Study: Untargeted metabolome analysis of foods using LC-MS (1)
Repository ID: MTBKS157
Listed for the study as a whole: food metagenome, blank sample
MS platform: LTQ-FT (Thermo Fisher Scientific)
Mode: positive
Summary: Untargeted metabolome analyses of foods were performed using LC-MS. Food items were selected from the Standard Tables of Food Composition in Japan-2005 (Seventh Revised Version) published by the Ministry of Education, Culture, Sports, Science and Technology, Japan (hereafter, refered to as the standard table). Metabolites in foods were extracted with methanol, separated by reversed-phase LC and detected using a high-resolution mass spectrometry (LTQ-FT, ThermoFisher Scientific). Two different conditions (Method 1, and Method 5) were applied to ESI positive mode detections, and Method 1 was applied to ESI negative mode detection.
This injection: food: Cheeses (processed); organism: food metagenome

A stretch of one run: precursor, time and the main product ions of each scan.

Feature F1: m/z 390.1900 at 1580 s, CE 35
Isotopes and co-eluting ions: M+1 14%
147.9968 15
225.0726 4
243.0617 11
354.1240 12
372.1469 100

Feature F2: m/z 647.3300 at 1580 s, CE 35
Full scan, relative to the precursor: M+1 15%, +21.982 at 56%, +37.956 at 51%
347.1906 5
394.1350 6
411.2376 10
429.1773 15
430.3467 12
448.3356 26
481.4686 4
498.3203 20
499.3083 4
516.3747 40
611.3784 15
612.3113 7
629.3910 100
630.4252 10

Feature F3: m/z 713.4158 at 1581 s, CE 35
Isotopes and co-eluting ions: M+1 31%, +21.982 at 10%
235.2784 4
244.1291 2
251.0676 2
268.1850 4
357.3372 100
358.2309 6
365.4437 4
547.8842 5
548.6017 8
635.5810 3

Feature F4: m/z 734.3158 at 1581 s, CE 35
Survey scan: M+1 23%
346.2389 6
358.2440 10
379.3079 6
457.1251 15
475.2019 12
504.2584 7
552.2490 14
560.3919 11
569.5947 9
570.2267 72
588.2698 100
698.3472 5
715.6357 9
716.4210 14

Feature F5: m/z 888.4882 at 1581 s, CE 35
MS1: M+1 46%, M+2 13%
447.3838 17
546.4944 9
587.4086 11
605.3895 18
647.4595 28
697.6914 10
698.4200 24
715.3909 39
716.5609 20
733.4741 100
751.6562 52
852.5775 12
870.6064 95
871.6653 21

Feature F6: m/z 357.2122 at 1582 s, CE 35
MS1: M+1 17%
129.9575 8
147.0165 27
148.0977 3
183.0492 11
184.1270 3
211.0534 44
212.1036 11
244.1276 100
245.1500 27
340.1974 9
341.3069 4

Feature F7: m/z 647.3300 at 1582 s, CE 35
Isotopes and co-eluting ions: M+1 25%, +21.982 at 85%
347.2374 6
394.2897 5
411.2665 14
429.2880 15
430.2486 7
448.2783 21
481.2367 4
498.3160 21
499.3487 4
516.2291 43
611.3678 15
612.4584 9
629.3996 100
630.3096 8

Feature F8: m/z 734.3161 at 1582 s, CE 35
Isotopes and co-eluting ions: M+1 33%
346.2162 7
358.3621 7
379.3589 6
457.1650 16
475.3484 14
504.3300 11
534.4064 6
552.3395 17
560.3812 8
570.1741 68
588.3497 100
698.3215 5
715.6949 9
716.3680 15

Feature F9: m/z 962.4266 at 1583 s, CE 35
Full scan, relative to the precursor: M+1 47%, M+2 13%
447.3486 100
462.1688 13
480.2263 18
498.2652 13
516.2839 17
696.3931 12
761.2797 14
779.4107 32
797.3731 12
863.4772 23
864.5204 11
908.4609 30
926.5272 22
944.3253 19

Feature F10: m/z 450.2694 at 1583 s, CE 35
129.0029 8
147.1251 7
186.1129 35
204.1677 100
219.0998 17
247.0822 29
304.0821 14
322.1778 8
333.2588 7
351.3489 63
414.2741 8
415.4060 50
431.2928 23
432.3579 25

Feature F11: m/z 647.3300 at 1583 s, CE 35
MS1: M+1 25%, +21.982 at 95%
200.0695 4
347.2524 6
411.3025 12
429.1943 17
430.3854 11
448.3379 22
481.3649 6
498.3071 14
499.1689 5
516.2365 41
611.3786 16
612.2910 8
629.3763 100
630.3636 11

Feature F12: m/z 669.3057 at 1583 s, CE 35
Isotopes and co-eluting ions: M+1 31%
424.4794 5
477.5102 3
504.3635 3
521.5588 5
522.2595 3
538.2979 11
539.3243 17
556.4102 50
571.4891 100
586.0754 3
621.0968 3
626.5468 11
651.3830 10
652.2238 13

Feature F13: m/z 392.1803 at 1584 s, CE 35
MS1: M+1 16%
119.9702 8
166.0161 58
209.0517 4
227.0779 100

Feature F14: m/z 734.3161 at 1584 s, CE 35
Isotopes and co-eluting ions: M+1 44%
346.1559 6
358.0926 9
379.2001 5
412.1260 5
457.2114 12
475.3182 16
504.2349 7
552.1772 10
560.2669 12
570.1674 74
588.2319 100
698.4454 7
715.4759 7
716.3430 15

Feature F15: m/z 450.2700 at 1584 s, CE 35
186.1121 46
187.0509 6
204.0452 100
219.0635 16
230.0921 8
247.1098 22
304.1280 16
322.1614 8
333.2482 10
343.2737 7
351.3055 72
415.4765 52
431.2640 15
432.4109 27

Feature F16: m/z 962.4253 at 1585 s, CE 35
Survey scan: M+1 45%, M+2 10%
447.3660 100
480.1286 17
498.1770 24
516.2815 14
696.4003 16
761.2881 14
779.4141 38
797.4082 21
815.3739 14
863.4899 34
864.5248 17
908.4041 47
926.3646 32
944.3934 23

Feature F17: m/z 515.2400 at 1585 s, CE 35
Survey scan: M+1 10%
302.1564 100
498.4167 2

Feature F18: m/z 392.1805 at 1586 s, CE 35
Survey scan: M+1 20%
119.9508 6
166.0066 52
209.0850 3
227.0830 100
374.2592 2

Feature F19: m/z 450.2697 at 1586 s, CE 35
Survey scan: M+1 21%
128.9949 8
186.0291 47
187.1255 5
204.0462 100
219.1534 14
247.1478 24
304.1064 15
322.0471 8
333.1428 8
351.2901 70
414.2831 7
415.3993 66
431.3172 12
432.2821 24

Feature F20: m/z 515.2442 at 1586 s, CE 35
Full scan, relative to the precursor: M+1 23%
302.2194 100

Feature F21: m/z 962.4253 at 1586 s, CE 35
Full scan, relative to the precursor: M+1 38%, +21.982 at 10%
447.2962 100
480.2498 22
498.1763 16
516.2596 12
678.2335 10
696.4574 15
761.2109 12
779.3792 38
797.3052 14
815.3929 11
863.6123 18
908.4393 48
926.5247 22
944.4525 21

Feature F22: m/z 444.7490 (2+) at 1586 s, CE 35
156.0543 3
242.1935 7
388.2563 3
427.3183 3
435.9829 100
436.9559 3
546.3210 6
547.4229 2
629.4041 5
630.4665 3
647.3870 51
648.3688 15
733.4633 9
734.5269 5

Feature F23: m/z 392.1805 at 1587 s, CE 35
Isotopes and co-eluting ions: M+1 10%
120.0235 6
166.0071 53
209.1561 4
227.1572 100

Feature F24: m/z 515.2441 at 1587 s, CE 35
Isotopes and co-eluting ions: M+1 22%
302.1665 100

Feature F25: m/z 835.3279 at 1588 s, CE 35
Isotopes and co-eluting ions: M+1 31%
455.3047 4
524.2883 5
542.2429 5
582.4617 19
719.3930 7
720.4212 10
737.4356 100
817.4172 3
818.5717 3

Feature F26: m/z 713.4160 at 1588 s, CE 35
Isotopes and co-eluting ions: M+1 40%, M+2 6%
244.1776 5
357.2056 100
358.2427 10
549.0348 18

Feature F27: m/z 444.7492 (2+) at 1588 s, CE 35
156.0224 4
242.1915 10
388.4345 6
427.2765 5
435.9750 100
436.9434 3
546.3793 7
611.4191 3
629.3288 6
647.3688 58
648.3727 15
715.4970 3
733.5494 11
734.5542 3

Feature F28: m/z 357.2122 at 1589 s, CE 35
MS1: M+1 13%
129.8954 7
146.9244 20
183.0425 9
211.0576 45
244.1342 100
339.2247 3
340.2473 7

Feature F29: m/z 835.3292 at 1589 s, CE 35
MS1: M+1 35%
524.3552 4
542.4042 4
582.3381 16
622.3509 3
719.4334 7
720.3874 8
737.4130 100
817.3919 5
818.4530 4

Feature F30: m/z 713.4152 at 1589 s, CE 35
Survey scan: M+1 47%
244.1643 5
357.2327 100
358.2244 5
549.1103 8
696.2713 2
